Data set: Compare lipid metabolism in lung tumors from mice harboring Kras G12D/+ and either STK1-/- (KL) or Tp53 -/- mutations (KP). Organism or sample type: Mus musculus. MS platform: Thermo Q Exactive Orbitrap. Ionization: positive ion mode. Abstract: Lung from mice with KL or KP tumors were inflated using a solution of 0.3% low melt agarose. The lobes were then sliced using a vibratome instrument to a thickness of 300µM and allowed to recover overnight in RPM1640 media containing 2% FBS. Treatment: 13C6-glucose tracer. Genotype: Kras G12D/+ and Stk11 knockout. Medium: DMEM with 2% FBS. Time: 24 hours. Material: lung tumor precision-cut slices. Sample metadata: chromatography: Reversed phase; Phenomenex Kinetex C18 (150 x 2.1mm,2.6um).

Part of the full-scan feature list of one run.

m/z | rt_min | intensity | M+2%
1612.087 | 11.35 | 1.4e6 | -
620.591 | 11.35 | 1.1e6 | -
1574.089 | 11.35 | 8.6e5 | -
798.594 | 11.36 | 8.6e6 | 19
738.564 | 11.36 | 5.6e6 | -
1484.069 | 11.36 | 5.5e6 | -
1487.078 | 11.36 | 3.1e6 | -
662.511 | 11.36 | 2.3e6 | -
797.592 | 11.36 | 1.0e6 | -
747.594 | 11.37 | 5.1e6 | 12
822.594 | 11.37 | 4.3e6 | -
913.580 | 11.37 | 4.2e6 | 29
1505.078 | 11.37 | 3.6e6 | 55
1529.079 | 11.37 | 3.0e6 | 72
761.561 | 11.37 | 2.5e6 | -
933.616 | 11.37 | 1.9e6 | 32
1587.084 | 11.37 | 1.2e6 | -
821.531 | 11.37 | 1.2e6 | -
858.524 | 11.37 | 1.1e6 | -
782.571 | 11.37 | 1.1e6 | -
1533.090 | 11.37 | 1.0e6 | -
821.590 | 11.37 | 9.5e5 | -
786.507 | 11.37 | 9.0e5 | -
930.606 | 11.38 | 6.9e6 | -
737.561 | 11.38 | 6.8e6 | -
656.560 | 11.38 | 2.4e6 | -
804.612 | 11.38 | 1.8e6 | -
813.575 | 11.38 | 1.8e6 | -
796.549 | 11.38 | 1.8e6 | -
1611.084 | 11.38 | 1.4e6 | -
1543.075 | 11.38 | 9.0e5 | -
1473.112 | 11.38 | 8.8e5 | -
797.530 | 11.39 | 2.2e6 | -
736.585 | 11.39 | 1.2e6 | -
694.480 | 11.39 | 1.0e6 | -
1497.133 | 11.39 | 8.2e5 | -
750.564 | 11.40 | 7.1e6 | 16
753.574 | 11.40 | 3.3e6 | -
715.501 | 11.40 | 2.7e6 | -
686.556 | 11.41 | 1.3e6 | -
931.842 | 11.41 | 8.6e5 | -
712.491 | 11.42 | 6.9e6 | -
797.551 | 11.42 | 9.2e5 | -
752.519 | 11.42 | 8.6e6 | -
596.566 | 11.42 | 5.8e6 | 9
691.501 | 11.42 | 3.5e6 | -
814.594 | 11.42 | 2.3e6 | -
715.575 | 11.42 | 2.2e6 | -
975.821 | 11.42 | 1.5e6 | -
816.556 | 11.42 | 1.4e6 | -
667.537 | 11.42 | 1.1e6 | -
785.588 | 11.42 | 1.0e6 | -
763.548 | 11.42 | 1.0e6 | -
739.545 | 11.42 | 9.4e5 | -
1498.138 | 11.42 | 9.2e5 | -
826.593 | 11.42 | 9.0e5 | -
638.498 | 11.42 | 8.4e5 | -
591.534 | 11.43 | 4.2e6 | -
785.606 | 11.43 | 2.1e6 | -
834.525 | 11.43 | 1.9e6 | -
824.579 | 11.43 | 1.7e6 | -
868.606 | 11.43 | 8.1e5 | -
534.488 | 11.43 | 8.1e5 | -
889.580 | 11.45 | 5.0e6 | -
654.554 | 11.45 | 4.6e6 | -
1534.084 | 11.45 | 4.3e6 | -
1448.068 | 11.45 | 3.1e6 | 29
784.585 | 11.45 | 2.4e6 | -
738.542 | 11.45 | 2.3e6 | -
516.426 | 11.45 | 2.2e6 | -
810.576 | 11.45 | 2.1e6 | -
826.536 | 11.45 | 1.8e6 | -
906.791 | 11.45 | 1.8e6 | -
848.610 | 11.45 | 1.7e6 | -
741.542 | 11.45 | 9.6e5 | -
974.797 | 11.45 | 8.2e5 | -
789.587 | 11.45 | 8.2e5 | -
842.590 | 11.46 | 6.2e6 | -
906.606 | 11.46 | 6.0e6 | -
811.579 | 11.46 | 2.7e6 | -
946.785 | 11.46 | 2.4e6 | -
632.561 | 11.46 | 2.1e6 | 31
825.563 | 11.46 | 1.9e6 | -
564.429 | 11.46 | 1.8e6 | -
646.582 | 11.46 | 1.7e6 | -
746.533 | 11.46 | 1.4e6 | -
790.573 | 11.46 | 1.1e6 | -
928.832 | 11.46 | 1.1e6 | -
850.558 | 11.46 | 1.0e6 | -
721.548 | 11.47 | 8.5e6 | -
1510.084 | 11.47 | 4.1e6 | -
802.535 | 11.47 | 2.2e6 | -
949.795 | 11.48 | 1.6e6 | -
835.622 | 11.48 | 1.3e6 | -
765.516 | 11.49 | 5.2e6 | 13
974.819 | 11.49 | 1.7e6 | -
691.574 | 11.49 | 1.1e6 | -
1608.099 | 11.49 | 8.9e5 | -
1474.084 | 11.49 | 3.7e6 | 46
873.764 | 11.49 | 3.6e6 | -
894.600 | 11.49 | 2.1e6 | -
897.584 | 11.49 | 2.0e6 | -
688.528 | 11.49 | 1.8e6 | -
1498.083 | 11.49 | 1.7e6 | -
637.555 | 11.49 | 1.5e6 | -
1500.091 | 11.49 | 1.2e6 | 38
841.567 | 11.49 | 1.2e6 | -
638.558 | 11.49 | 1.1e6 | -
647.584 | 11.49 | 1.0e6 | -
1479.114 | 11.49 | 9.4e5 | 97
1512.098 | 11.50 | 7.4e6 | -
881.578 | 11.50 | 6.2e6 | -
1515.109 | 11.50 | 4.3e6 | 32
690.543 | 11.51 | 6.4e6 | -
741.515 | 11.51 | 5.6e6 | 11
681.523 | 11.51 | 3.1e6 | -
1634.115 | 11.51 | 1.7e6 | -
818.592 | 11.51 | 1.3e6 | -
1433.105 | 11.52 | 8.5e6 | 35
715.613 | 11.52 | 4.4e6 | -
713.607 | 11.52 | 3.4e6 | -
717.515 | 11.52 | 3.2e6 | -
1581.137 | 11.52 | 2.5e6 | 61
1507.120 | 11.52 | 1.9e6 | 61
1610.116 | 11.52 | 1.6e6 | 71
636.497 | 11.52 | 1.2e6 | -
872.760 | 11.52 | 8.1e5 | -
873.584 | 11.53 | 2.6e6 | -
711.599 | 11.53 | 2.5e6 | -
613.555 | 11.53 | 2.0e6 | -
709.594 | 11.53 | 1.6e6 | -
870.599 | 11.53 | 9.8e5 | -
1637.125 | 11.53 | 9.5e5 | -
1557.136 | 11.54 | 4.3e6 | 44
717.621 | 11.54 | 2.4e6 | 48
776.580 | 11.54 | 2.0e6 | -
1584.099 | 11.54 | 1.7e6 | -
1442.077 | 11.54 | 1.3e6 | -
1444.085 | 11.54 | 1.0e6 | -
712.526 | 11.55 | 7.4e6 | 14
1533.136 | 11.55 | 2.2e6 | 37
836.522 | 11.55 | 2.1e6 | -
582.544 | 11.55 | 1.9e6 | -
579.534 | 11.55 | 1.6e6 | -
1473.119 | 11.55 | 1.1e6 | -
779.589 | 11.55 | 8.7e5 | -
1560.100 | 11.56 | 7.1e6 | 45
661.527 | 11.56 | 4.4e6 | -
1424.067 | 11.56 | 2.8e6 | 31
762.542 | 11.56 | 1.3e6 | -
1417.132 | 11.56 | 1.2e6 | -
810.600 | 11.56 | 1.0e6 | -
520.508 | 11.56 | 9.0e5 | -
1476.132 | 11.56 | 8.6e5 | -
1499.087 | 11.56 | 1.3e6 | -
1588.116 | 11.56 | 8.8e5 | -
700.573 | 11.57 | 3.3e6 | -
795.563 | 11.57 | 1.6e6 | -
1434.050 | 11.57 | 1.3e6 | -
797.611 | 11.57 | 1.0e6 | -
1518.066 | 11.57 | 9.6e5 | -
1436.069 | 11.58 | 8.2e6 | -
1495.119 | 11.58 | 1.3e6 | -
793.596 | 11.58 | 1.2e6 | 108
682.561 | 11.58 | 1.2e6 | -
688.581 | 11.58 | 1.1e6 | -
1435.145 | 11.59 | 6.6e6 | 97
600.520 | 11.59 | 9.1e5 | -
812.522 | 11.60 | 3.0e6 | -
882.606 | 11.60 | 1.5e6 | -
791.590 | 11.60 | 1.4e6 | -
792.593 | 11.60 | 1.3e6 | -
737.641 | 11.61 | 5.3e6 | -
1503.144 | 11.61 | 1.6e6 | -
1498.126 | 11.61 | 1.4e6 | -
815.532 | 11.61 | 1.3e6 | -
771.563 | 11.62 | 3.2e6 | -
670.480 | 11.62 | 2.8e6 | -
1474.084 | 11.62 | 2.2e6 | -
744.493 | 11.62 | 2.1e6 | -
1435.054 | 11.62 | 1.7e6 | -
1544.086 | 11.62 | 9.5e5 | -
1444.036 | 11.62 | 2.9e6 | -
655.566 | 11.63 | 3.2e6 | 20
915.595 | 11.63 | 1.5e6 | -
1586.111 | 11.63 | 1.5e6 | 110
900.782 | 11.63 | 8.9e5 | -
714.542 | 11.64 | 6.3e6 | -
720.495 | 11.64 | 6.0e6 | -
741.516 | 11.64 | 4.5e6 | -
1450.084 | 11.64 | 3.9e6 | 49
932.622 | 11.64 | 2.1e6 | -
1483.094 | 11.64 | 1.6e6 | -
1470.095 | 11.64 | 1.5e6 | -
763.509 | 11.64 | 1.3e6 | -
766.593 | 11.64 | 1.2e6 | -
769.597 | 11.64 | 1.1e6 | -
658.576 | 11.64 | 9.8e5 | -
973.796 | 11.64 | 8.7e5 | -
880.584 | 11.65 | 5.9e6 | -
